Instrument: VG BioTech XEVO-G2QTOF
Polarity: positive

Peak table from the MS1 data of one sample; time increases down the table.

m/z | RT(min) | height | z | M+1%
251.141 | 9.65 | 1.6e2 | - | -
186.981 | 9.66 | 4.5e2 | - | -
91.504 | 9.66 | 3.5e2 | - | -
190.959 | 9.66 | 1.8e2 | - | -
255.232 | 9.66 | 4.1e2 | - | -
165.984 | 9.66 | 1.8e2 | - | -
85.075 | 9.66 | 1.8e2 | - | -
94.045 | 9.66 | 1.7e2 | - | -
283.265 | 9.69 | 1.4e2 | - | -
149.022 | 9.69 | 1.3e2 | - | -
112.514 | 9.69 | 2.3e2 | - | -
223.984 | 9.69 | 2.0e2 | - | -
284.908 | 9.69 | 1.6e2 | - | -
112.521 | 9.70 | 3.0e2 | - | -
241.215 | 9.70 | 1.5e2 | - | -
182.960 | 9.71 | 2.2e2 | - | -
141.984 | 9.71 | 3.6e2 | - | -
186.974 | 9.71 | 1.5e2 | - | -
195.992 | 9.71 | 1.3e2 | - | -
147.931 | 9.72 | 2.5e2 | - | -
279.231 | 9.72 | 2.3e2 | - | -
171.149 | 9.72 | 2.1e2 | - | -
190.957 | 9.72 | 2.1e2 | - | -
449.112 | 9.72 | 1.6e2 | - | -
142.987 | 9.72 | 1.5e2 | - | -
163.038 | 9.73 | 4.4e2 | - | -
255.230 | 9.73 | 4.3e2 | - | -
227.201 | 9.73 | 1.5e2 | - | -
158.959 | 9.73 | 1.6e2 | - | -
153.131 | 9.73 | 1.6e2 | - | -
449.095 | 9.73 | 1.5e2 | - | -
186.983 | 9.73 | 3.4e2 | - | -
279.237 | 9.73 | 2.0e2 | - | -
256.913 | 9.73 | 1.3e2 | - | -
156.989 | 9.74 | 2.0e2 | - | -
297.244 | 9.74 | 1.8e2 | - | -
223.989 | 9.74 | 4.2e2 | - | -
114.013 | 9.75 | 1.5e2 | - | -
99.513 | 9.75 | 1.3e2 | - | -
171.150 | 9.76 | 1.7e2 | - | -
279.226 | 9.76 | 1.8e2 | - | -
149.934 | 9.76 | 1.7e2 | - | -
158.955 | 9.76 | 1.3e2 | - | -
355.418 | 9.76 | 1.3e2 | - | -
186.980 | 9.77 | 2.8e2 | - | -
284.909 | 9.77 | 1.9e2 | - | -
140.996 | 9.78 | 2.3e2 | - | -
354.409 | 9.78 | 2.5e2 | - | -
281.242 | 9.78 | 1.3e2 | - | -
147.931 | 9.79 | 2.0e2 | - | -
94.046 | 9.79 | 1.2e2 | - | -
190.961 | 9.79 | 1.9e2 | - | -
130.052 | 9.79 | 1.9e2 | - | -
256.916 | 9.79 | 1.8e2 | - | -
91.507 | 9.80 | 2.2e2 | - | -
158.963 | 9.80 | 2.1e2 | - | -
101.071 | 9.80 | 1.9e2 | - | -
449.109 | 9.80 | 1.9e2 | - | -
131.533 | 9.80 | 2.8e2 | - | -
281.246 | 9.80 | 2.8e2 | - | -
85.079 | 9.80 | 1.4e2 | - | -
297.247 | 9.80 | 1.4e2 | - | -
255.229 | 9.81 | 3.4e2 | - | -
110.021 | 9.81 | 2.1e2 | - | -
284.905 | 9.81 | 1.6e2 | - | -
279.231 | 9.81 | 2.6e2 | - | -
354.408 | 9.81 | 2.2e2 | - | -
163.041 | 9.82 | 3.3e2 | - | -
143.959 | 9.82 | 2.0e2 | - | -
121.066 | 9.82 | 2.0e2 | - | -
277.181 | 9.82 | 1.6e2 | - | -
195.994 | 9.82 | 1.3e2 | - | -
281.249 | 9.82 | 2.3e2 | - | -
148.058 | 9.82 | 1.5e2 | - | -
255.233 | 9.83 | 4.5e2 | - | -
251.139 | 9.83 | 2.1e2 | - | -
149.931 | 9.83 | 2.0e2 | - | -
223.986 | 9.83 | 3.0e2 | - | -
156.989 | 9.83 | 2.0e2 | - | -
141.983 | 9.84 | 3.8e2 | - | -
158.962 | 9.84 | 1.6e2 | - | -
140.994 | 9.86 | 3.2e2 | - | -
90.510 | 9.86 | 2.3e2 | - | -
130.049 | 9.86 | 1.5e2 | - | -
284.910 | 9.87 | 2.5e2 | - | -
182.962 | 9.87 | 2.3e2 | - | -
496.353 | 9.87 | 1.8e2 | - | -
153.128 | 9.87 | 1.9e2 | - | -
381.081 | 9.87 | 1.4e2 | - | -
297.243 | 9.88 | 2.2e2 | - | -
449.103 | 9.88 | 2.1e2 | - | -
160.983 | 9.88 | 1.3e2 | - | -
109.521 | 9.88 | 1.3e2 | - | -
496.334 | 9.88 | 2.0e2 | - | -
188.959 | 9.89 | 3.1e2 | - | -
178.990 | 9.89 | 1.3e2 | - | -
195.994 | 9.89 | 1.4e2 | - | -
186.977 | 9.90 | 3.5e2 | - | -
148.061 | 9.90 | 2.1e2 | - | -
140.989 | 9.90 | 1.3e2 | - | -
190.959 | 9.90 | 2.4e2 | - | -
147.929 | 9.90 | 2.0e2 | - | -
223.981 | 9.90 | 1.3e2 | - | -
156.987 | 9.90 | 2.1e2 | - | -
106.086 | 9.90 | 1.6e2 | - | -
113.017 | 9.91 | 4.7e2 | - | -
151.034 | 9.91 | 1.3e2 | - | -
221.969 | 9.91 | 1.7e2 | - | -
142.994 | 9.91 | 1.4e2 | - | -
284.915 | 9.92 | 1.8e2 | - | -
171.146 | 9.92 | 1.6e2 | - | -
149.932 | 9.92 | 1.4e2 | - | -
151.038 | 9.92 | 1.3e2 | - | -
153.135 | 9.92 | 1.3e2 | - | -
91.502 | 9.92 | 2.9e2 | - | -
283.272 | 9.92 | 1.4e2 | - | -
256.922 | 9.92 | 1.4e2 | - | -
182.961 | 9.93 | 2.3e2 | - | -
283.265 | 9.93 | 1.6e2 | - | -
251.139 | 9.93 | 1.4e2 | - | -
223.990 | 9.93 | 2.2e2 | - | -
156.992 | 9.94 | 2.1e2 | - | -
160.984 | 9.94 | 1.6e2 | - | -
355.109 | 9.94 | 1.4e2 | - | -
279.228 | 9.94 | 1.4e2 | - | -
142.989 | 9.94 | 1.3e2 | - | -
279.233 | 9.94 | 3.2e2 | - | -
131.534 | 9.94 | 2.6e2 | - | -
148.058 | 9.95 | 2.5e2 | - | -
149.927 | 9.95 | 1.5e2 | - | -
178.991 | 9.95 | 1.3e2 | - | -
110.020 | 9.96 | 1.7e2 | - | -
130.049 | 9.96 | 1.8e2 | - | -
527.189 | 9.96 | 1.3e2 | - | -
255.229 | 9.96 | 3.2e2 | - | -
94.043 | 9.96 | 1.3e2 | - | -
284.914 | 9.97 | 2.1e2 | - | -
153.127 | 9.97 | 2.1e2 | - | -
160.095 | 9.97 | 1.5e2 | - | -
281.247 | 9.98 | 2.1e2 | - | -
188.964 | 9.98 | 1.6e2 | - | -
102.127 | 9.98 | 1.5e2 | - | -
115.966 | 9.98 | 1.5e2 | - | -
130.052 | 9.98 | 1.4e2 | - | -
111.519 | 9.98 | 4.9e2 | - | -
140.994 | 9.98 | 3.0e2 | - | -
188.953 | 9.98 | 1.5e2 | - | -
121.064 | 9.99 | 2.3e2 | - | -
297.242 | 9.99 | 1.4e2 | - | -
149.931 | 10.00 | 2.8e2 | - | -
353.085 | 10.00 | 1.6e2 | - | -
132.531 | 10.00 | 1.3e2 | - | -
112.518 | 10.03 | 4.3e2 | - | -
223.990 | 10.03 | 3.7e2 | - | -
94.045 | 10.03 | 2.8e2 | - | -
190.956 | 10.03 | 1.7e2 | - | -
85.075 | 10.03 | 1.4e2 | - | -
182.963 | 10.04 | 2.6e2 | - | -
140.997 | 10.04 | 2.5e2 | - | -
130.047 | 10.04 | 1.9e2 | - | -
91.505 | 10.04 | 3.9e2 | - | -
113.019 | 10.05 | 2.0e2 | - | -
195.991 | 10.05 | 1.5e2 | - | -
156.991 | 10.05 | 2.4e2 | - | -
160.984 | 10.06 | 1.8e2 | - | -
140.994 | 10.07 | 3.4e2 | - | -
256.913 | 10.07 | 2.1e2 | - | -
165.983 | 10.07 | 1.7e2 | - | -
279.230 | 10.07 | 1.7e2 | - | -
178.990 | 10.08 | 1.8e2 | - | -
91.503 | 10.08 | 4.0e2 | - | -
114.016 | 10.08 | 2.2e2 | - | -
188.956 | 10.08 | 2.1e2 | - | -
115.964 | 10.08 | 1.3e2 | - | -
284.911 | 10.09 | 3.1e2 | - | -
141.981 | 10.09 | 3.0e2 | - | -
149.930 | 10.09 | 2.1e2 | - | -
101.070 | 10.09 | 2.1e2 | - | -
281.246 | 10.09 | 1.9e2 | - | -
121.065 | 10.09 | 1.8e2 | - | -
102.130 | 10.09 | 1.6e2 | - | -
355.109 | 10.09 | 1.3e2 | - | -
223.989 | 10.09 | 3.0e2 | - | -
195.992 | 10.09 | 2.2e2 | - | -
113.016 | 10.10 | 4.6e2 | - | -
205.086 | 10.10 | 1.6e2 | - | -
156.994 | 10.10 | 1.4e2 | - | -
255.230 | 10.11 | 1.5e2 | - | -
143.960 | 10.11 | 1.5e2 | - | -
297.246 | 10.11 | 1.3e2 | - | -
109.520 | 10.11 | 1.3e2 | - | -
132.532 | 10.12 | 2.3e2 | - | -
449.108 | 10.12 | 1.8e2 | - | -
160.982 | 10.12 | 1.6e2 | - | -
256.920 | 10.12 | 1.4e2 | - | -
317.116 | 10.12 | 1.4e2 | - | -
279.160 | 10.12 | 3.4e2 | - | -
142.989 | 10.13 | 1.5e2 | - | -
160.096 | 10.13 | 1.4e2 | - | -
147.933 | 10.13 | 1.6e2 | - | -
106.087 | 10.13 | 1.5e2 | - | -
286.903 | 10.13 | 1.2e2 | - | -
182.963 | 10.14 | 2.5e2 | - | -
256.914 | 10.14 | 2.5e2 | - | -
354.413 | 10.14 | 2.1e2 | - | -
151.035 | 10.14 | 2.0e2 | - | -
281.249 | 10.14 | 1.9e2 | - | -
195.124 | 10.14 | 1.4e2 | - | -
279.155 | 10.14 | 2.6e2 | - | -
449.102 | 10.14 | 2.3e2 | - | -
176.093 | 10.14 | 1.9e2 | - | -
381.079 | 10.14 | 1.4e2 | - | -
284.908 | 10.15 | 1.8e2 | - | -
129.514 | 10.15 | 1.3e2 | - | -
90.509 | 10.16 | 3.6e2 | - | -
223.987 | 10.16 | 3.1e2 | - | -
149.927 | 10.16 | 1.7e2 | - | -
279.232 | 10.16 | 1.5e2 | - | -
160.028 | 10.16 | 1.4e2 | - | -
112.517 | 10.17 | 2.8e2 | - | -
91.507 | 10.17 | 2.0e2 | - | -
148.061 | 10.17 | 1.5e2 | - | -
221.971 | 10.17 | 1.3e2 | - | -
178.992 | 10.17 | 1.2e2 | - | -
255.231 | 10.17 | 2.0e2 | - | -
171.147 | 10.17 | 1.7e2 | - | -
91.499 | 10.17 | 1.6e2 | - | -
353.090 | 10.17 | 1.4e2 | - | -
224.983 | 10.17 | 1.3e2 | - | -
355.099 | 10.18 | 1.3e2 | - | -
186.977 | 10.21 | 3.0e2 | - | -
156.988 | 10.21 | 2.2e2 | - | -
110.020 | 10.21 | 1.8e2 | - | -
141.002 | 10.21 | 1.4e2 | - | -
143.956 | 10.21 | 1.4e2 | - | -
147.930 | 10.22 | 2.7e2 | - | -
182.959 | 10.22 | 1.7e2 | - | -
255.233 | 10.23 | 3.2e2 | - | -
106.084 | 10.23 | 1.8e2 | - | -
130.051 | 10.23 | 2.5e2 | - | -
160.982 | 10.24 | 1.8e2 | - | -
148.058 | 10.24 | 1.8e2 | - | -
190.961 | 10.24 | 1.4e2 | - | -
190.957 | 10.24 | 1.9e2 | - | -
186.981 | 10.25 | 4.2e2 | - | -
114.016 | 10.25 | 2.3e2 | - | -
267.269 | 10.25 | 1.7e2 | - | -
151.036 | 10.25 | 1.4e2 | - | -
158.986 | 10.25 | 1.3e2 | - | -
131.533 | 10.25 | 2.7e2 | - | -
112.516 | 10.25 | 2.1e2 | - | -
132.532 | 10.25 | 1.7e2 | - | -
141.983 | 10.26 | 3.8e2 | - | -
149.929 | 10.26 | 2.3e2 | - | -
130.047 | 10.26 | 2.0e2 | - | -
284.915 | 10.26 | 1.9e2 | - | -
176.089 | 10.26 | 1.2e2 | - | -
112.518 | 10.27 | 3.8e2 | - | -
176.093 | 10.27 | 2.7e2 | - | -
253.211 | 10.27 | 1.4e2 | - | -
449.109 | 10.27 | 2.4e2 | - | -
223.986 | 10.28 | 3.5e2 | - | -
148.062 | 10.28 | 2.8e2 | - | -
178.991 | 10.28 | 1.9e2 | - | -
149.020 | 10.28 | 1.4e2 | - | -
102.129 | 10.28 | 1.3e2 | - | -
186.986 | 10.28 | 3.1e2 | - | -
140.992 | 10.28 | 2.0e2 | - | -
281.252 | 10.28 | 1.7e2 | - | -
106.087 | 10.29 | 2.3e2 | - | -
101.071 | 10.29 | 1.9e2 | - | -
160.096 | 10.29 | 1.6e2 | - | -
354.413 | 10.29 | 1.5e2 | - | -
85.078 | 10.29 | 1.7e2 | - | -
131.539 | 10.30 | 1.2e2 | - | -
355.101 | 10.30 | 1.5e2 | - | -
284.910 | 10.31 | 3.4e2 | - | -
110.020 | 10.31 | 1.8e2 | - | -
91.507 | 10.31 | 2.3e2 | - | -
158.961 | 10.31 | 1.7e2 | - | -
109.521 | 10.32 | 1.3e2 | - | -
182.961 | 10.32 | 2.3e2 | - | -
286.904 | 10.32 | 1.5e2 | - | -
156.992 | 10.33 | 2.4e2 | - | -
255.234 | 10.33 | 2.3e2 | - | -
153.135 | 10.33 | 1.3e2 | - | -
268.082 | 10.33 | 2.6e2 | - | -
171.147 | 10.33 | 1.9e2 | - | -
138.055 | 10.33 | 1.3e2 | - | -
102.127 | 10.33 | 1.3e2 | - | -
91.503 | 10.34 | 3.3e2 | - | -
142.991 | 10.34 | 1.9e2 | - | -
190.955 | 10.34 | 2.1e2 | - | -
153.127 | 10.34 | 1.3e2 | - | -
241.211 | 10.34 | 1.2e2 | - | -
113.018 | 10.35 | 3.7e2 | - | -
182.965 | 10.35 | 2.2e2 | - | -
130.046 | 10.35 | 1.6e2 | - | -
279.229 | 10.35 | 1.6e2 | - | -
354.935 | 10.35 | 1.5e2 | - | -
141.001 | 10.35 | 1.2e2 | - | -
143.962 | 10.36 | 1.9e2 | - | -
251.138 | 10.36 | 1.5e2 | - | -
223.992 | 10.38 | 4.2e2 | - | -
113.016 | 10.38 | 3.4e2 | - | -
94.046 | 10.38 | 1.9e2 | - | -
115.967 | 10.38 | 1.4e2 | - | -
284.915 | 10.39 | 2.2e2 | - | -
140.997 | 10.39 | 2.7e2 | - | -
160.983 | 10.39 | 2.0e2 | - | -
381.075 | 10.39 | 1.2e2 | - | -
140.993 | 10.40 | 3.0e2 | - | -
132.532 | 10.40 | 1.5e2 | - | -
160.095 | 10.40 | 1.4e2 | - | -
283.272 | 10.40 | 3.7e2 | - | -
284.909 | 10.40 | 3.5e2 | - | -
112.516 | 10.40 | 3.0e2 | - | -
256.913 | 10.40 | 1.7e2 | - | -
85.076 | 10.41 | 2.1e2 | - | -
102.126 | 10.41 | 1.9e2 | - | -
130.050 | 10.41 | 1.8e2 | - | -
156.987 | 10.42 | 2.1e2 | - | -
109.519 | 10.42 | 1.6e2 | - | -
355.097 | 10.42 | 1.4e2 | - | -
114.018 | 10.42 | 1.3e2 | - | -
190.959 | 10.43 | 1.9e2 | - | -
143.956 | 10.43 | 1.4e2 | - | -
195.995 | 10.43 | 2.3e2 | - | -
281.245 | 10.43 | 1.8e2 | - | -
121.064 | 10.43 | 1.4e2 | - | -
255.233 | 10.44 | 2.0e2 | - | -
284.267 | 10.44 | 2.0e2 | - | -
111.044 | 10.44 | 1.2e2 | - | -
355.109 | 10.44 | 1.5e2 | - | -
163.039 | 10.45 | 4.2e2 | - | -
102.128 | 10.45 | 1.5e2 | - | -
449.106 | 10.45 | 2.9e2 | - | -
188.956 | 10.45 | 2.0e2 | - | -
286.903 | 10.45 | 1.4e2 | - | -
112.518 | 10.46 | 3.8e2 | - | -
130.049 | 10.46 | 2.6e2 | - | -
156.991 | 10.47 | 2.7e2 | - | -
284.913 | 10.47 | 2.7e2 | - | -
137.964 | 10.47 | 1.4e2 | - | -
267.271 | 10.48 | 2.0e2 | - | -
113.521 | 10.48 | 1.4e2 | - | -
173.131 | 10.48 | 4.8e2 | - | -
182.961 | 10.49 | 2.7e2 | - | -
284.909 | 10.49 | 2.4e2 | - | -
255.210 | 10.49 | 3.7e2 | - | -
140.998 | 10.49 | 1.8e2 | - | -
147.932 | 10.49 | 1.7e2 | - | -
256.213 | 10.49 | 1.7e2 | - | -
99.512 | 10.49 | 1.6e2 | - | -
301.217 | 10.50 | 4.6e2 | - | -
114.015 | 10.50 | 1.5e2 | - | -
171.149 | 10.50 | 2.0e2 | - | -
153.128 | 10.50 | 1.6e2 | - | -
161.982 | 10.50 | 1.3e2 | - | -
101.070 | 10.50 | 2.9e2 | - | -
188.958 | 10.50 | 2.2e2 | - | -
256.916 | 10.50 | 2.0e2 | - | -
236.143 | 10.50 | 1.3e2 | - | -
91.504 | 10.51 | 3.1e2 | - | -
265.258 | 10.51 | 1.8e2 | - | -
284.269 | 10.51 | 1.5e2 | - | -
439.191 | 10.52 | 1.4e2 | - | -
188.961 | 10.52 | 2.6e2 | - | -
149.931 | 10.52 | 2.5e2 | - | -
165.982 | 10.52 | 1.5e2 | - | -
190.959 | 10.53 | 2.4e2 | - | -
130.048 | 10.53 | 2.0e2 | - | -
297.245 | 10.53 | 1.4e2 | - | -
148.061 | 10.56 | 2.7e2 | - | -
195.992 | 10.56 | 1.6e2 | - | -
178.994 | 10.56 | 1.6e2 | - | -
142.989 | 10.57 | 1.3e2 | - | -
267.268 | 10.57 | 4.1e2 | - | -
281.246 | 10.57 | 2.5e2 | - | -
188.955 | 10.57 | 2.1e2 | - | -
106.086 | 10.57 | 1.9e2 | - | -
158.987 | 10.57 | 1.2e2 | - | -
171.151 | 10.58 | 2.8e2 | - | -
148.058 | 10.58 | 2.2e2 | - | -
267.261 | 10.59 | 1.7e2 | - | -
114.020 | 10.59 | 1.4e2 | - | -
182.959 | 10.59 | 3.1e2 | - | -
284.906 | 10.59 | 2.9e2 | - | -
111.117 | 10.59 | 1.7e2 | - | -
158.963 | 10.59 | 1.6e2 | - | -
149.935 | 10.60 | 1.7e2 | - | -
91.503 | 10.60 | 2.8e2 | - | -
142.993 | 10.60 | 1.3e2 | - | -
449.104 | 10.60 | 1.3e2 | - | -
256.915 | 10.60 | 1.3e2 | - | -
102.125 | 10.61 | 1.4e2 | - | -
178.991 | 10.61 | 1.7e2 | - | -
186.983 | 10.62 | 4.0e2 | - | -
149.928 | 10.62 | 1.4e2 | - | -
109.521 | 10.62 | 1.3e2 | - | -
